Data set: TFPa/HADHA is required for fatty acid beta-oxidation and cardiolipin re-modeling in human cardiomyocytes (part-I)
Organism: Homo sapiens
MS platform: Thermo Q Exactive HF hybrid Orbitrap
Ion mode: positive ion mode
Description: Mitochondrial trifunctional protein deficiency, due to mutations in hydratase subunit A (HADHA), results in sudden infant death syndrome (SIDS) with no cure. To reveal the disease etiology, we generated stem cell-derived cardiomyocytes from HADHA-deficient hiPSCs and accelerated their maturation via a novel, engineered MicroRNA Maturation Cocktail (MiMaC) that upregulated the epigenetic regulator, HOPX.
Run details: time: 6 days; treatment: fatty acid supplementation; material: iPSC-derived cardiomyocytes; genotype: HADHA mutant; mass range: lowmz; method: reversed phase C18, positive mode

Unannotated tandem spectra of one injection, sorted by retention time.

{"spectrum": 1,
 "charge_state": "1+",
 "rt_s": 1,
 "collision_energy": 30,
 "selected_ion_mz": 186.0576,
 "moz": [93.0573, 106.0651, 168.0474, 186.0581],
 "intensity": [1, 6, 2, 100]}

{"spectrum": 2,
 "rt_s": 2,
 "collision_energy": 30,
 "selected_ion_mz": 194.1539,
 "moz": [98.0600, 135.0441, 194.1538],
 "intensity": [1, 6, 100]}

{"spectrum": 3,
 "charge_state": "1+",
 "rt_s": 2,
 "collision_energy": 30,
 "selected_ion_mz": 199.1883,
 "moz": [74.0964, 100.0758, 199.1887],
 "intensity": [2, 1, 100]}

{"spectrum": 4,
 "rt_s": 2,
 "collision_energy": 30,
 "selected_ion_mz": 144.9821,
 "moz": [72.5913, 103.4292, 121.9659],
 "intensity": [8, 9, 100]}

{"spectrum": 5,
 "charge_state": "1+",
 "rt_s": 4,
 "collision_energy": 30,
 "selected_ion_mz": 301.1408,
 "moz": [301.1417],
 "intensity": [100]}

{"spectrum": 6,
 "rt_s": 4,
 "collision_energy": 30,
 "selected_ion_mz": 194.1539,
 "moz": [98.0600, 135.0440, 194.1539],
 "intensity": [1, 6, 100]}

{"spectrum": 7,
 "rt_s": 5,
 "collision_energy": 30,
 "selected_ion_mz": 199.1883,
 "moz": [74.0966, 199.1886],
 "intensity": [2, 100]}

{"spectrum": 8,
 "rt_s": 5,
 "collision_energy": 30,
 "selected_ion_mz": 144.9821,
 "moz": [71.0366, 82.7399, 121.9661],
 "intensity": [9, 10, 100]}

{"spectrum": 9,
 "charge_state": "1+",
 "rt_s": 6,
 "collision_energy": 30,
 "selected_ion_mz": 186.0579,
 "moz": [93.0571, 106.0651, 168.0474, 186.0580],
 "intensity": [1, 6, 2, 100]}

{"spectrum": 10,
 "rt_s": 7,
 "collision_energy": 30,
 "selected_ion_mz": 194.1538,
 "moz": [98.0598, 135.0439, 194.1538],
 "intensity": [1, 6, 100]}

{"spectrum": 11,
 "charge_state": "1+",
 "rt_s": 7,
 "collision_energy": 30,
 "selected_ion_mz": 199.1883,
 "moz": [74.0964, 100.0755, 199.1886],
 "intensity": [1, 1, 100]}

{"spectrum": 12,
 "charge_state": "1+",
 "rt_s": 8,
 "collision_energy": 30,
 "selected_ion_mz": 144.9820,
 "moz": [72.8530, 102.4342, 108.4590, 121.9661],
 "intensity": [11, 12, 12, 100]}

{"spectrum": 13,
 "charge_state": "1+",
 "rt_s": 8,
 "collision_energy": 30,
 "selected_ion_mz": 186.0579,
 "moz": [93.0573, 106.0651, 168.0475, 186.0580],
 "intensity": [1, 6, 2, 100]}

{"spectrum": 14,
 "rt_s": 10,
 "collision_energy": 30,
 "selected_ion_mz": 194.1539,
 "moz": [98.0599, 135.0439, 194.1537],
 "intensity": [1, 5, 100]}

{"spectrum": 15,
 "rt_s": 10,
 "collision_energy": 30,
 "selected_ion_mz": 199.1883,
 "moz": [74.0965, 100.0756, 199.1886],
 "intensity": [2, 1, 100]}

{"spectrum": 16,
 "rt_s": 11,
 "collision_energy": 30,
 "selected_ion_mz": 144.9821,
 "moz": [98.1537, 111.0342, 121.9660, 124.5261, 127.5910, 141.5414],
 "intensity": [13, 12, 100, 13, 13, 11]}

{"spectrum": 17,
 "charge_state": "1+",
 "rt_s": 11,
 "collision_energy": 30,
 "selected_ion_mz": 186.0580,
 "moz": [93.0572, 106.0651, 168.0476, 186.0580],
 "intensity": [1, 7, 2, 100]}

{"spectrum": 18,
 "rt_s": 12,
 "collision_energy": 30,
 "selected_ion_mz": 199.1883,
 "moz": [74.0964, 100.0754, 199.1886],
 "intensity": [2, 1, 100]}

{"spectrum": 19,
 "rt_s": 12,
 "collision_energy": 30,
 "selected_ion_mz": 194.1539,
 "moz": [98.0601, 135.0440, 194.1539],
 "intensity": [1, 7, 100]}

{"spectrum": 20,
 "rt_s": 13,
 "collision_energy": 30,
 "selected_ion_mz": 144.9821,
 "moz": [70.5614, 79.9446, 112.1929, 121.9661, 123.1623],
 "intensity": [11, 13, 13, 100, 13]}

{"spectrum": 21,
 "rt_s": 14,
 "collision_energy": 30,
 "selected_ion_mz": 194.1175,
 "moz": [98.0599, 135.0439, 194.1194],
 "intensity": [5, 37, 100]}

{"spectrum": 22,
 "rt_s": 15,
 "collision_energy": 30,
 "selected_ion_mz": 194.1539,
 "moz": [98.0600, 135.0439, 194.1539],
 "intensity": [1, 6, 100]}

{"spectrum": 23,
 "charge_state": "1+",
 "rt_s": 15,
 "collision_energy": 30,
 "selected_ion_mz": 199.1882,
 "moz": [74.0966, 100.0757, 199.1887],
 "intensity": [2, 1, 100]}

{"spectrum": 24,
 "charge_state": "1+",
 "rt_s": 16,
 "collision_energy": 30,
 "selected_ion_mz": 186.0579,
 "moz": [93.0575, 106.0651, 168.0474, 186.0581],
 "intensity": [1, 6, 2, 100]}

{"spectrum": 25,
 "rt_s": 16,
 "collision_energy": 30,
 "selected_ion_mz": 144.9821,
 "moz": [90.5158, 96.1626, 117.9281, 121.9662, 129.3014],
 "intensity": [10, 11, 11, 100, 11]}

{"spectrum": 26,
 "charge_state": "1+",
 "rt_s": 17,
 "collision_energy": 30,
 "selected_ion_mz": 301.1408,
 "moz": [219.3456, 301.1417],
 "intensity": [1, 100]}

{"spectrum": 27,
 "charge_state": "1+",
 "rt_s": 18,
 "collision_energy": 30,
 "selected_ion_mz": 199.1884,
 "moz": [74.0964, 199.1885],
 "intensity": [2, 100]}

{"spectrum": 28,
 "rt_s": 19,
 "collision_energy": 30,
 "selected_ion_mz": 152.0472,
 "moz": [107.9595, 152.0472],
 "intensity": [2, 100]}

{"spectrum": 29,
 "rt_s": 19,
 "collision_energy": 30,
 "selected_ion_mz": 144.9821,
 "moz": [87.4986, 94.1632, 100.6630, 121.9658, 125.9583],
 "intensity": [11, 10, 11, 100, 16]}

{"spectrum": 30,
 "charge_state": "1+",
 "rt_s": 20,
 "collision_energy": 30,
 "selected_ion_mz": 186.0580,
 "moz": [93.0573, 106.0651, 168.0475, 186.0580],
 "intensity": [1, 6, 2, 100]}

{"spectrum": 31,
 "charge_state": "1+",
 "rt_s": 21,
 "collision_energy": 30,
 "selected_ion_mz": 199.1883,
 "moz": [74.0964, 199.1886],
 "intensity": [2, 100]}

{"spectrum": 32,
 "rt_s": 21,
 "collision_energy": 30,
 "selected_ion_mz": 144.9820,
 "moz": [88.2161, 102.2188, 121.9664, 125.3973],
 "intensity": [11, 11, 100, 14]}

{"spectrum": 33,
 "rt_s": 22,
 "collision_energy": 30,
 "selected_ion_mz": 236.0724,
 "moz": [104.0706, 133.1054, 141.0005, 219.0466, 236.0715],
 "intensity": [100, 9, 15, 71, 14]}

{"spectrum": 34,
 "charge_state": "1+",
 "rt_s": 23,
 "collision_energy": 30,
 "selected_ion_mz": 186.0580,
 "moz": [93.0572, 106.0652, 168.0476, 186.0581],
 "intensity": [1, 6, 3, 100]}

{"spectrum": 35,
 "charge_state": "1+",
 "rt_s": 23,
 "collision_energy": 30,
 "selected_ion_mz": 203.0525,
 "moz": [203.0525, 203.1502],
 "intensity": [100, 1]}

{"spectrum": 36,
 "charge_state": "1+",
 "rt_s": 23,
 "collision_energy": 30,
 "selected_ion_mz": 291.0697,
 "moz": [159.0276, 291.0696],
 "intensity": [100, 17]}

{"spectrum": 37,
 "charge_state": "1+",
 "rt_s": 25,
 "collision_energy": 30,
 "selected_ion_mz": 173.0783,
 "moz": [155.0786, 173.0786],
 "intensity": [1, 100]}

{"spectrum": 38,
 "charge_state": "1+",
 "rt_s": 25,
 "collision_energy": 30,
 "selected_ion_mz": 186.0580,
 "moz": [93.0574, 106.0651, 168.0477, 186.0580],
 "intensity": [1, 6, 2, 100]}

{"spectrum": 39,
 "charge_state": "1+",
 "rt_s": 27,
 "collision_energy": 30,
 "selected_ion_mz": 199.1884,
 "moz": [74.0963, 100.0755, 141.1070, 181.1381, 199.1886],
 "intensity": [2, 1, 1, 4, 100]}

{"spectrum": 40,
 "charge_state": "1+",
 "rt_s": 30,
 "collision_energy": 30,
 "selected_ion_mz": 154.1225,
 "moz": [95.0860, 154.1225],
 "intensity": [2, 100]}
